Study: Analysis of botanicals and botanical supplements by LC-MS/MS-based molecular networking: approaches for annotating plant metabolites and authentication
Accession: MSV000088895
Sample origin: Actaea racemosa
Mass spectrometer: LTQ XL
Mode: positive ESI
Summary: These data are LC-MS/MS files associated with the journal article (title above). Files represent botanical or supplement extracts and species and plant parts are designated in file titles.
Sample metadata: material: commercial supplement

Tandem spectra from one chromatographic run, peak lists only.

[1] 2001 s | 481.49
481.43, 100% | 463.46, 7% | 449.34, 28% | 445.20, 5% |
440.18, 15% | 437.39, 9% | 435.36, 8% | 432.48, 8% |
423.39, 7% | 414.11, 9% | 413.13, 30% | 411.41, 8% |
408.41, 5% | 393.31, 7% | 385.44, 9% | 357.28, 6% |
355.24, 6% | 351.26, 6% | 345.39, 8% | 337.42, 4% |
309.59, 5% | 279.26, 6%

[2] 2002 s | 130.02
130.07, 56% | 117.83, 3% | 111.92, 3% | 101.80, 10% |
99.77, 100% | 97.92, 4% | 83.66, 4% | 74.01, 36% |
56.76, 2%

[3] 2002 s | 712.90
712.58, 18% | 703.64, 13% | 701.78, 24% | 696.29, 51% |
695.69, 15% | 694.80, 41% | 681.82, 100% | 680.55, 57% |
670.79, 45% | 655.74, 23% | 652.86, 17% | 645.02, 60% |
643.91, 34% | 619.31, 14% | 577.27, 49% | 565.21, 13% |
551.79, 21% | 496.52, 15% | 495.47, 16% | 476.58, 12% |
461.48, 26% | 455.40, 29%

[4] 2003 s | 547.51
547.39, 20% | 531.36, 12% | 530.68, 14% | 529.89, 28% |
529.02, 22% | 519.59, 32% | 517.74, 20% | 511.24, 13% |
489.42, 12% | 479.07, 100% | 460.71, 14% | 431.24, 11% |
421.08, 17% | 411.16, 47% | 407.57, 16% | 392.44, 14% |
379.32, 13% | 375.11, 13% | 239.11, 16% | 221.20, 14% |
209.21, 27% | 192.86, 13%

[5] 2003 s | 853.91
853.73, 68% | 836.93, 8% | 835.90, 47% | 821.83, 6% |
810.37, 6% | 808.11, 6% | 796.81, 37% | 795.89, 100% |
794.78, 9% | 793.92, 15% | 785.76, 6% | 785.12, 13% |
777.47, 10% | 765.87, 6% | 739.70, 8% | 726.88, 6% |
716.89, 15% | 649.80, 9% | 625.34, 7% | 599.65, 6% |
540.58, 6% | 287.73, 8%

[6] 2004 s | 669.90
669.89, 38% | 664.33, 21% | 661.36, 10% | 651.75, 31% |
640.61, 11% | 638.43, 15% | 637.41, 37% | 611.80, 13% |
609.32, 19% | 600.96, 100% | 549.78, 20% | 533.16, 13% |
493.61, 31% | 467.60, 17% | 465.25, 39% | 433.43, 10% |
410.24, 12% | 312.20, 14% | 311.39, 20% | 284.33, 12% |
283.46, 12% | 253.68, 9%

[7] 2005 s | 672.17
672.55, 16% | 657.65, 3% | 656.95, 28% | 656.09, 6% |
654.53, 2% | 653.78, 11% | 641.71, 3% | 639.74, 100% |
637.35, 5% | 629.31, 3% | 627.75, 3% | 615.90, 4% |
613.79, 11% | 607.49, 3% | 603.85, 7% | 602.85, 14% |
583.66, 9% | 535.21, 3% | 533.31, 2% | 508.68, 3% |
453.51, 6% | 448.78, 4%

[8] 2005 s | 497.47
497.54, 35% | 490.84, 25% | 480.71, 21% | 479.41, 45% |
478.69, 80% | 468.74, 21% | 465.47, 96% | 464.66, 68% |
439.33, 45% | 437.40, 30% | 429.15, 96% | 385.28, 30% |
371.37, 28% | 362.16, 27% | 357.15, 97% | 353.28, 35% |
351.29, 31% | 343.23, 58% | 329.19, 100% | 283.37, 20% |
265.47, 23% | 227.11, 18%

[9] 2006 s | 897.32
880.00, 67% | 878.94, 31% | 868.12, 21% | 865.94, 26% |
854.02, 10% | 846.04, 8% | 839.96, 100% | 838.75, 41% |
837.87, 27% | 836.90, 36% | 835.82, 12% | 828.84, 34% |
824.52, 14% | 810.07, 19% | 808.74, 16% | 806.99, 15% |
796.68, 15% | 760.76, 34% | 739.67, 14% | 603.34, 8% |
600.80, 10% | 488.87, 19%

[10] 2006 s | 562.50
562.45, 68% | 553.63, 21% | 548.07, 46% | 547.13, 37% |
546.41, 23% | 544.47, 37% | 543.68, 19% | 531.49, 52% |
530.53, 60% | 529.41, 100% | 495.14, 18% | 494.25, 93% |
493.44, 19% | 475.22, 26% | 437.16, 21% | 426.58, 21% |
307.59, 28% | 281.40, 28% | 265.11, 19% | 210.16, 18% |
209.05, 30% | 178.92, 19%

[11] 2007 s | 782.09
764.63, 93% | 763.81, 22% | 762.46, 17% | 749.72, 100% |
744.71, 18% | 740.55, 43% | 735.80, 13% | 724.82, 24% |
723.97, 33% | 721.44, 14% | 714.02, 13% | 713.14, 70% |
690.04, 12% | 646.16, 20% | 577.26, 12% | 563.39, 22% |
552.29, 13% | 521.76, 29% | 490.74, 15% | 468.55, 16% |
447.28, 12% | 320.49, 12%

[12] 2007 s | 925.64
925.99, 19% | 912.73, 15% | 907.78, 65% | 907.01, 33% |
894.20, 33% | 889.62, 16% | 880.98, 18% | 880.10, 13% |
867.99, 84% | 866.97, 43% | 865.91, 100% | 865.10, 20% |
863.89, 29% | 857.10, 27% | 851.49, 24% | 839.97, 15% |
837.96, 24% | 825.96, 15% | 809.89, 21% | 807.74, 14% |
788.92, 21% | 697.80, 13%

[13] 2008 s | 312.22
312.31, 48% | 297.82, 25% | 294.10, 90% | 293.34, 93% |
288.59, 27% | 283.25, 34% | 280.30, 27% | 279.43, 100% |
277.34, 67% | 276.06, 25% | 270.51, 30% | 254.17, 21% |
252.22, 33% | 243.99, 78% | 236.41, 28% | 224.01, 23% |
216.28, 28% | 209.52, 29% | 194.14, 38% | 184.92, 32% |
175.90, 32% | 163.45, 29%

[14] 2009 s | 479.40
479.18, 33% | 462.61, 11% | 461.74, 13% | 460.94, 18% |
447.64, 29% | 446.87, 40% | 438.18, 28% | 433.22, 16% |
421.30, 19% | 419.35, 16% | 411.09, 100% | 404.55, 18% |
399.46, 10% | 394.15, 12% | 391.39, 9% | 379.12, 10% |
374.99, 9% | 367.04, 11% | 342.92, 11% | 335.11, 12% |
329.23, 10% | 216.93, 9%

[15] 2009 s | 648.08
647.73, 100% | 639.26, 19% | 629.77, 52% | 629.11, 33% |
616.62, 23% | 615.50, 54% | 613.35, 34% | 579.07, 62% |
574.34, 34% | 525.36, 43% | 522.32, 22% | 521.35, 46% |
519.77, 24% | 516.42, 31% | 400.89, 33% | 392.14, 17% |
385.29, 18% | 382.66, 23% | 364.48, 24% | 363.29, 46% |
341.36, 20% | 307.91, 23%

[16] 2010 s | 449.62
442.53, 17% | 433.28, 29% | 431.33, 32% | 425.25, 28% |
418.22, 18% | 417.28, 78% | 408.19, 60% | 391.42, 59% |
389.28, 33% | 380.92, 42% | 373.94, 15% | 371.27, 24% |
366.00, 17% | 365.18, 100% | 364.44, 15% | 363.29, 16% |
361.25, 18% | 346.38, 15% | 337.31, 46% | 313.10, 17% |
309.41, 18% | 280.93, 32%

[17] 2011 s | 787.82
787.89, 50% | 769.77, 65% | 769.12, 39% | 755.88, 33% |
754.73, 19% | 752.38, 21% | 728.85, 41% | 727.85, 54% |
726.88, 100% | 719.06, 58% | 712.76, 15% | 671.29, 12% |
651.27, 33% | 635.09, 12% | 617.79, 10% | 537.13, 11% |
532.64, 10% | 530.93, 11% | 529.55, 12% | 414.77, 11% |
381.50, 20% | 323.36, 11%

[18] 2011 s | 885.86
867.97, 36% | 866.88, 29% | 853.96, 34% | 852.88, 11% |
840.90, 12% | 838.80, 15% | 827.99, 30% | 826.97, 35% |
825.89, 100% | 824.92, 50% | 823.91, 13% | 822.82, 12% |
818.27, 14% | 817.08, 22% | 801.41, 19% | 784.95, 11% |
749.01, 10% | 727.08, 12% | 628.23, 9% | 601.01, 16% |
545.75, 16% | 446.93, 11%

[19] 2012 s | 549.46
540.91, 11% | 540.09, 32% | 531.64, 48% | 517.59, 47% |
516.84, 12% | 496.32, 10% | 489.62, 10% | 481.12, 62% |
421.00, 9% | 414.84, 16% | 412.93, 28% | 363.39, 18% |
345.29, 26% | 301.27, 11% | 298.51, 100% | 297.60, 11% |
296.33, 10% | 277.33, 23% | 265.15, 14% | 237.11, 9% |
210.36, 14% | 178.91, 8%

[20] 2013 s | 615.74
615.55, 5% | 604.19, 6% | 583.49, 7% | 547.08, 10% |
532.62, 40% | 531.49, 100% | 479.25, 5% | 447.46, 3% |
399.76, 3% | 364.37, 13% | 363.34, 68% | 294.37, 6% |
280.00, 3% | 279.17, 21% | 263.98, 4% | 263.12, 13% |
249.09, 3% | 196.16, 5% | 194.98, 19% | 180.00, 11% |
178.99, 74% | 176.96, 7%

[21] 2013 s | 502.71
493.97, 27% | 493.20, 38% | 487.56, 29% | 485.40, 80% |
484.50, 40% | 471.56, 100% | 469.65, 30% | 458.81, 50% |
445.64, 57% | 435.20, 51% | 434.35, 33% | 428.98, 30% |
389.47, 55% | 387.21, 30% | 376.63, 27% | 371.32, 58% |
367.16, 31% | 357.09, 49% | 305.27, 26% | 292.79, 53% |
283.22, 29% | 281.02, 61%

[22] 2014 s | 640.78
640.64, 17% | 622.21, 7% | 609.48, 11% | 608.62, 32% |
605.61, 8% | 596.63, 12% | 580.83, 7% | 573.01, 19% |
505.56, 6% | 504.95, 9% | 503.96, 9% | 437.45, 12% |
405.01, 63% | 402.91, 7% | 397.22, 7% | 389.21, 7% |
388.34, 26% | 387.35, 100% | 385.57, 8% | 336.12, 9% |
283.30, 30% | 232.22, 9%

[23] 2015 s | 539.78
539.47, 100% | 521.31, 6% | 519.31, 11% | 509.22, 7% |
508.47, 5% | 507.61, 20% | 493.75, 5% | 492.90, 5% |
481.48, 14% | 479.47, 9% | 477.49, 5% | 472.43, 15% |
471.36, 61% | 435.33, 5% | 415.40, 9% | 404.50, 7% |
403.22, 8% | 393.48, 6% | 367.14, 5% | 357.10, 8% |
281.29, 7% | 270.58, 6%

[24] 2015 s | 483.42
483.60, 20% | 466.80, 22% | 465.46, 33% | 464.71, 9% |
451.36, 36% | 450.67, 9% | 447.16, 9% | 439.16, 14% |
437.33, 9% | 435.12, 9% | 425.24, 16% | 423.47, 9% |
415.10, 42% | 411.28, 13% | 395.09, 8% | 381.49, 8% |
357.08, 13% | 356.31, 7% | 347.04, 7% | 344.38, 20% |
343.26, 40% | 329.28, 100%

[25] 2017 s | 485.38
485.30, 45% | 475.73, 33% | 468.52, 28% | 467.42, 54% |
453.36, 100% | 452.54, 33% | 439.18, 20% | 427.25, 49% |
425.33, 44% | 417.22, 46% | 416.04, 12% | 409.30, 15% |
374.41, 16% | 371.12, 13% | 356.43, 19% | 345.20, 22% |
344.24, 15% | 343.18, 17% | 330.18, 40% | 329.19, 82% |
327.37, 15% | 171.17, 20%

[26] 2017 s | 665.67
665.69, 95% | 647.13, 29% | 635.64, 48% | 633.57, 57% |
629.74, 34% | 626.74, 30% | 609.36, 67% | 608.59, 81% |
603.39, 22% | 601.49, 21% | 596.82, 100% | 578.77, 47% |
498.44, 25% | 497.44, 28% | 444.56, 26% | 409.36, 24% |
407.38, 27% | 403.03, 21% | 358.93, 34% | 353.35, 35% |
352.52, 64% | 310.50, 36%

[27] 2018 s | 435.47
435.09, 57% | 427.95, 13% | 418.42, 23% | 417.36, 48% |
404.81, 13% | 404.07, 42% | 403.29, 100% | 394.40, 13% |
392.28, 11% | 377.30, 54% | 376.42, 20% | 375.17, 17% |
374.05, 11% | 367.09, 87% | 352.62, 14% | 321.37, 15% |
309.55, 15% | 298.69, 21% | 267.30, 22% | 241.00, 22% |
235.25, 27% | 180.78, 10%

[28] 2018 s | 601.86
601.69, 6% | 584.19, 13% | 569.53, 6% | 543.42, 7% |
532.84, 13% | 516.36, 9% | 465.20, 48% | 456.28, 5% |
442.19, 9% | 433.25, 9% | 427.14, 5% | 417.35, 7% |
353.64, 7% | 324.10, 8% | 284.21, 5% | 270.63, 4% |
264.19, 7% | 262.96, 28% | 249.12, 27% | 197.96, 6% |
195.06, 11% | 178.96, 100%

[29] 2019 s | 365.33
365.05, 5% | 347.17, 43% | 344.26, 8% | 334.01, 5% |
332.85, 24% | 321.02, 6% | 319.15, 9% | 307.28, 90% |
305.11, 23% | 303.27, 8% | 296.88, 5% | 293.25, 16% |
290.26, 6% | 277.21, 13% | 262.14, 68% | 249.24, 6% |
243.10, 5% | 211.14, 5% | 203.12, 100% | 193.08, 7% |
184.99, 62% | 126.04, 7%

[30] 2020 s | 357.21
339.24, 15% | 338.48, 11% | 335.09, 20% | 327.14, 12% |
325.17, 59% | 324.13, 30% | 321.52, 18% | 311.21, 8% |
296.37, 17% | 295.46, 10% | 289.22, 13% | 288.26, 11% |
285.71, 8% | 276.29, 9% | 269.10, 100% | 266.96, 19% |
240.60, 9% | 221.31, 14% | 208.95, 10% | 207.22, 8% |
193.18, 11% | 185.11, 13%

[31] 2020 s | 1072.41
1072.63, 23% | 1053.81, 36% | 1052.36, 58% | 1048.95, 29% |
1040.44, 35% | 1015.32, 21% | 1011.89, 100% | 993.74, 31% |
987.63, 22% | 968.90, 28% | 961.95, 19% | 958.46, 32% |
944.12, 22% | 881.61, 53% | 865.86, 26% | 855.84, 17% |
839.86, 33% | 801.25, 26% | 800.13, 40% | 572.42, 24% |
461.37, 20% | 357.32, 18%

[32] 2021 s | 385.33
385.41, 17% | 368.44, 8% | 367.31, 39% | 366.32, 5% |
355.25, 7% | 353.34, 100% | 327.15, 10% | 325.27, 16% |
324.32, 45% | 323.63, 8% | 317.07, 11% | 315.36, 5% |
311.29, 10% | 309.99, 10% | 301.03, 6% | 283.19, 10% |
254.87, 6% | 227.09, 8% | 199.09, 5% | 197.10, 5% |
163.05, 8% | 124.96, 9%

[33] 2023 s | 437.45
437.43, 82% | 423.06, 3% | 420.32, 3% | 419.30, 7% |
406.50, 4% | 405.29, 20% | 401.37, 2% | 379.37, 9% |
377.29, 4% | 369.10, 100% | 363.45, 2% | 353.06, 5% |
349.28, 4% | 335.34, 3% | 310.96, 3% | 301.28, 37% |
279.09, 4% | 203.22, 2%

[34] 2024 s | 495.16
495.47, 45% | 485.67, 7% | 479.87, 12% | 477.37, 7% |
476.27, 8% | 463.34, 19% | 462.32, 13% | 450.93, 10% |
449.53, 8% | 437.27, 19% | 435.36, 15% | 427.03, 62% |
426.24, 100% | 407.23, 9% | 364.26, 6% | 358.36, 7% |
349.39, 6% | 328.36, 19% | 327.35, 14% | 326.24, 7% |
323.43, 7% | 270.43, 38%

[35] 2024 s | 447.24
447.48, 7% | 431.11, 15% | 429.27, 17% | 423.92, 8% |
415.35, 9% | 401.45, 10% | 389.25, 16% | 387.34, 3% |
386.42, 3% | 378.87, 54% | 375.43, 4% | 363.32, 100% |
343.11, 6% | 311.09, 12% | 307.33, 9% | 301.27, 4% |
288.73, 10% | 287.86, 5% | 279.20, 18% | 240.36, 3% |
149.04, 4% | 140.82, 10%

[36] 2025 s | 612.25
612.59, 9% | 595.98, 3% | 593.78, 5% | 578.61, 4% |
573.51, 3% | 553.32, 4% | 551.38, 3% | 416.06, 3% |
372.13, 5% | 357.14, 72% | 356.09, 100% | 355.15, 79% |
287.07, 3% | 284.89, 7% | 283.21, 7% | 282.05, 9% |
281.14, 10% | 268.92, 13% | 268.15, 16% | 266.98, 29% |
222.19, 3% | 221.26, 11%

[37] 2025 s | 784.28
767.79, 30% | 766.91, 26% | 765.91, 55% | 752.63, 26% |
751.63, 33% | 748.16, 29% | 737.74, 17% | 726.75, 91% |
725.86, 96% | 723.76, 40% | 715.33, 13% | 711.83, 19% |
700.83, 13% | 699.71, 74% | 697.63, 31% | 647.40, 16% |
602.60, 25% | 601.87, 25% | 565.58, 13% | 532.61, 63% |
531.47, 100% | 279.14, 27%

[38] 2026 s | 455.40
446.11, 11% | 438.80, 10% | 437.38, 9% | 436.64, 11% |
423.42, 32% | 397.37, 14% | 395.35, 10% | 393.03, 7% |
387.15, 100% | 381.38, 7% | 371.33, 9% | 363.31, 7% |
341.19, 6% | 339.31, 5% | 330.35, 9% | 329.29, 45% |
315.26, 26% | 283.31, 14% | 261.11, 6% | 252.35, 6% |
221.09, 5% | 171.07, 6%

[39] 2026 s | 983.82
966.02, 78% | 965.03, 85% | 958.80, 21% | 950.16, 25% |
926.05, 100% | 925.05, 49% | 924.10, 91% | 923.21, 29% |
922.42, 22% | 915.92, 25% | 915.06, 26% | 910.05, 24% |
895.11, 28% | 883.59, 17% | 882.64, 20% | 881.32, 24% |
869.66, 19% | 853.74, 23% | 847.06, 25% | 799.22, 24% |
685.68, 21% | 434.95, 18%

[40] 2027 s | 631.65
622.93, 15% | 622.33, 17% | 614.72, 32% | 613.67, 25% |
612.80, 13% | 609.76, 12% | 606.34, 23% | 600.13, 13% |
599.28, 74% | 573.75, 19% | 566.37, 24% | 563.02, 100% |
547.16, 20% | 504.70, 10% | 502.73, 10% | 495.11, 17% |
476.70, 11% | 437.24, 13% | 427.69, 12% | 414.12, 13% |
330.08, 14% | 324.55, 14%

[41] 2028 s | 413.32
413.55, 3% | 395.27, 6% | 383.28, 3% | 381.38, 23% |
380.36, 4% | 370.65, 3% | 355.48, 3% | 353.44, 3% |
352.35, 5% | 345.04, 7% | 330.36, 2% | 329.38, 9% |
324.69, 5% | 311.22, 7% | 302.26, 7% | 301.16, 100% |
296.23, 3% | 285.11, 3% | 235.91, 4% | 189.05, 12% |
170.94, 6% | 151.09, 4%

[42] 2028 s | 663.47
663.60, 93% | 645.48, 44% | 644.53, 38% | 643.12, 19% |
631.60, 21% | 630.56, 15% | 627.60, 13% | 617.54, 11% |
607.42, 100% | 595.14, 53% | 551.37, 37% | 544.75, 19% |
543.56, 53% | 541.53, 16% | 536.81, 14% | 526.83, 8% |
497.59, 35% | 459.34, 9% | 385.25, 21% | 380.54, 13% |
357.37, 19% | 283.36, 16%

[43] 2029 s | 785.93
785.84, 96% | 777.31, 10% | 769.84, 12% | 769.10, 14% |
767.85, 47% | 753.63, 16% | 738.83, 13% | 738.14, 8% |
728.67, 20% | 727.70, 34% | 726.88, 31% | 725.87, 100% |
717.68, 18% | 712.00, 14% | 685.65, 8% | 684.84, 11% |
671.76, 15% | 669.77, 10% | 648.99, 17% | 612.08, 18% |
533.53, 14% | 532.62, 19%

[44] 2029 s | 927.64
910.02, 9% | 908.79, 9% | 895.89, 9% | 869.89, 24% |
869.01, 22% | 868.05, 40% | 866.95, 21% | 866.06, 8% |
864.99, 5% | 862.12, 6% | 853.96, 9% | 839.76, 9% |
838.89, 6% | 827.95, 6% | 826.85, 9% | 790.97, 8% |
769.82, 6% | 715.77, 10% | 671.67, 100% | 629.74, 60% |
615.48, 21% | 335.39, 10%

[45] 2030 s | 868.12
850.93, 20% | 849.97, 42% | 837.10, 13% | 835.81, 15% |
835.07, 15% | 824.92, 12% | 821.77, 12% | 810.92, 42% |
809.86, 100% | 807.91, 27% | 800.12, 15% | 799.47, 18% |
786.29, 13% | 783.40, 19% | 779.92, 10% | 754.80, 8% |
753.71, 27% | 738.95, 11% | 668.72, 8% | 585.95, 8% |
584.73, 14% | 583.58, 20%

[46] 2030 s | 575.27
575.66, 39% | 565.94, 16% | 557.66, 21% | 556.54, 10% |
551.40, 11% | 544.70, 16% | 543.52, 25% | 542.35, 8% |
529.22, 11% | 523.53, 12% | 513.61, 12% | 507.19, 100% |
496.69, 11% | 495.24, 17% | 456.42, 9% | 455.46, 72% |
439.22, 66% | 438.43, 22% | 388.04, 21% | 314.88, 14% |
303.23, 8% | 283.28, 11%

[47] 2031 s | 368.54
368.59, 100% | 352.56, 5% | 351.18, 11% | 345.39, 6% |
337.23, 93% | 336.08, 13% | 327.05, 13% | 324.22, 8% |
310.43, 6% | 309.17, 7% | 307.26, 11% | 306.33, 5% |
301.26, 27% | 300.13, 10% | 295.16, 6% | 293.35, 7% |
280.75, 9% | 278.97, 6% | 239.13, 5% | 233.08, 6% |
225.17, 5% | 140.97, 6%

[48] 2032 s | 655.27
655.49, 100% | 646.65, 8% | 637.64, 15% | 636.59, 18% |
624.87, 11% | 623.66, 35% | 622.69, 15% | 618.33, 8% |
603.64, 11% | 580.49, 7% | 554.87, 14% | 539.63, 9% |
515.54, 10% | 459.52, 11% | 437.38, 17% | 414.45, 10% |
383.22, 11% | 381.22, 10% | 311.26, 8% | 283.42, 11% |
226.42, 22% | 209.77, 11%

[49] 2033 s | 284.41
284.41, 100% | 266.97, 6% | 266.23, 16% | 263.96, 11% |
257.06, 4% | 256.22, 13% | 253.40, 12% | 252.18, 84% |
248.30, 7% | 242.10, 12% | 241.30, 5% | 228.88, 7% |
224.18, 15% | 210.05, 10% | 190.96, 3% | 187.17, 8% |
171.73, 3% | 163.03, 3% | 148.70, 8% | 134.83, 6% |
110.09, 3% | 102.15, 7%

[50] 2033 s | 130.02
130.10, 40% | 118.08, 4% | 115.81, 2% | 101.84, 18% |
99.90, 100% | 97.84, 5% | 88.84, 4% | 74.03, 32% |
56.96, 6%

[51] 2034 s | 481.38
481.38, 100% | 474.41, 3% | 467.60, 5% | 463.27, 11% |
449.35, 20% | 448.57, 3% | 440.18, 5% | 437.36, 4% |
435.48, 4% | 423.42, 8% | 421.25, 15% | 413.09, 27% |
409.26, 5% | 345.14, 5% | 335.31, 3% | 333.42, 4% |
325.48, 2% | 309.37, 4% | 279.19, 3% | 276.41, 4% |
275.30, 3% | 238.22, 4%

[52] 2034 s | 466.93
449.45, 39% | 448.47, 13% | 435.69, 43% | 434.60, 100% |
425.26, 9% | 422.87, 9% | 409.34, 29% | 407.27, 11% |
399.24, 45% | 398.23, 25% | 397.51, 9% | 386.57, 11% |
385.32, 13% | 355.09, 25% | 331.25, 14% | 330.38, 28% |
329.15, 14% | 322.60, 8% | 311.20, 10% | 242.62, 8% |
221.55, 13% | 199.12, 11%

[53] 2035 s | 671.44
671.65, 100% | 653.36, 15% | 643.34, 12% | 639.66, 26% |
638.46, 15% | 635.59, 8% | 634.29, 14% | 629.90, 17% |
613.56, 16% | 612.91, 17% | 610.52, 12% | 604.14, 9% |
603.20, 28% | 599.66, 8% | 550.54, 8% | 534.84, 16% |
494.50, 13% | 493.57, 9% | 425.28, 6% | 385.29, 9% |
362.98, 8% | 311.44, 7%

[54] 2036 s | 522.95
522.80, 100% | 513.22, 10% | 508.00, 6% | 505.84, 18% |
504.80, 10% | 491.36, 22% | 490.08, 32% | 467.81, 6% |
465.37, 14% | 464.59, 5% | 463.37, 10% | 455.16, 55% |
454.08, 45% | 435.24, 7% | 402.89, 7% | 393.17, 5% |
387.10, 10% | 299.51, 11% | 298.44, 51% | 296.34, 6% |
271.36, 9% | 270.30, 43%

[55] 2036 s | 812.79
794.95, 21% | 793.91, 30% | 780.01, 10% | 767.77, 7% |
765.62, 6% | 755.89, 11% | 754.85, 45% | 753.88, 100% |
752.76, 16% | 751.84, 20% | 735.07, 7% | 725.88, 6% |
711.90, 5% | 697.79, 5% | 685.17, 10% | 677.07, 19% |
676.30, 9% | 639.91, 6% | 569.55, 14% | 557.54, 7% |
553.78, 5% | 473.38, 5%

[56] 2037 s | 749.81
749.54, 5% | 735.74, 3% | 733.54, 4% | 732.90, 2% |
718.32, 4% | 717.52, 4% | 714.23, 6% | 707.49, 3% |
690.09, 2% | 681.04, 10% | 629.73, 4% | 613.95, 2% |
573.57, 19% | 551.65, 9% | 521.41, 5% | 494.57, 28% |
493.43, 100% | 489.85, 4% | 479.39, 5% | 465.12, 5% |
439.34, 2%

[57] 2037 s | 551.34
551.67, 28% | 533.50, 22% | 519.00, 18% | 515.20, 10% |
507.22, 10% | 492.90, 17% | 491.39, 28% | 483.21, 68% |
465.56, 14% | 449.42, 11% | 434.28, 11% | 425.13, 34% |
415.20, 11% | 382.49, 14% | 365.75, 18% | 320.71, 14% |
314.16, 14% | 300.98, 11% | 299.47, 37% | 298.49, 100% |
297.45, 10% | 242.85, 11%

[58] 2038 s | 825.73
825.62, 11% | 807.83, 19% | 806.93, 3% | 780.06, 9% |
767.74, 48% | 766.16, 5% | 757.86, 3% | 737.76, 3% |
725.90, 5% | 712.11, 8% | 689.02, 4% | 685.60, 3% |
669.99, 3% | 632.28, 2% | 631.02, 5% | 627.93, 4% |
569.59, 100% | 547.88, 3% | 545.61, 3% | 543.02, 4% |
519.46, 3% | 429.27, 3%

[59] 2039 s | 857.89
846.31, 15% | 840.58, 17% | 839.64, 49% | 838.74, 69% |
828.24, 11% | 826.77, 25% | 825.84, 22% | 825.07, 37% |
821.92, 19% | 820.66, 11% | 814.09, 12% | 801.06, 22% |
800.01, 61% | 798.85, 100% | 797.81, 86% | 796.94, 32% |
783.82, 29% | 769.89, 21% | 768.87, 11% | 767.65, 20% |
741.82, 18% | 601.58, 11%

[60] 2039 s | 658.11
658.48, 77% | 642.17, 8% | 640.87, 17% | 639.95, 28% |
635.15, 8% | 625.41, 17% | 608.72, 10% | 597.41, 14% |
590.05, 27% | 589.04, 83% | 583.53, 9% | 543.33, 17% |
531.75, 11% | 521.12, 100% | 515.29, 12% | 469.48, 12% |
452.64, 20% | 425.26, 18% | 386.41, 25% | 339.03, 21% |
325.49, 14% | 265.58, 14%

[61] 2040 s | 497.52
497.22, 32% | 485.08, 31% | 482.12, 45% | 479.42, 68% |
469.11, 25% | 467.60, 24% | 465.32, 80% | 464.47, 27% |
451.34, 25% | 448.96, 30% | 439.38, 59% | 437.57, 28% |
429.23, 100% | 378.25, 48% | 371.24, 23% | 361.19, 53% |
357.26, 43% | 345.21, 30% | 343.28, 32% | 329.39, 74% |
283.33, 70% | 269.22, 28%

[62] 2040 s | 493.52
493.43, 2% | 476.47, 3% | 475.42, 5% | 462.47, 4% |
461.55, 11% | 460.68, 4% | 447.31, 2% | 435.40, 5% |
433.46, 2% | 426.19, 5% | 425.13, 100% | 405.25, 2% |
381.22, 3% | 357.07, 5% | 355.05, 2% | 349.26, 16% |
327.41, 28% | 325.25, 2% | 270.37, 13%

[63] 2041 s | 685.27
685.61, 18% | 677.33, 4% | 670.01, 5% | 666.55, 8% |
653.74, 17% | 652.83, 7% | 639.80, 4% | 627.75, 11% |
625.62, 7% | 616.89, 8% | 549.12, 5% | 523.70, 4% |
516.87, 5% | 481.20, 14% | 468.52, 8% | 467.43, 100% |
440.56, 5% | 439.47, 56% | 433.53, 4% | 411.55, 7% |
383.46, 3% | 316.92, 5%
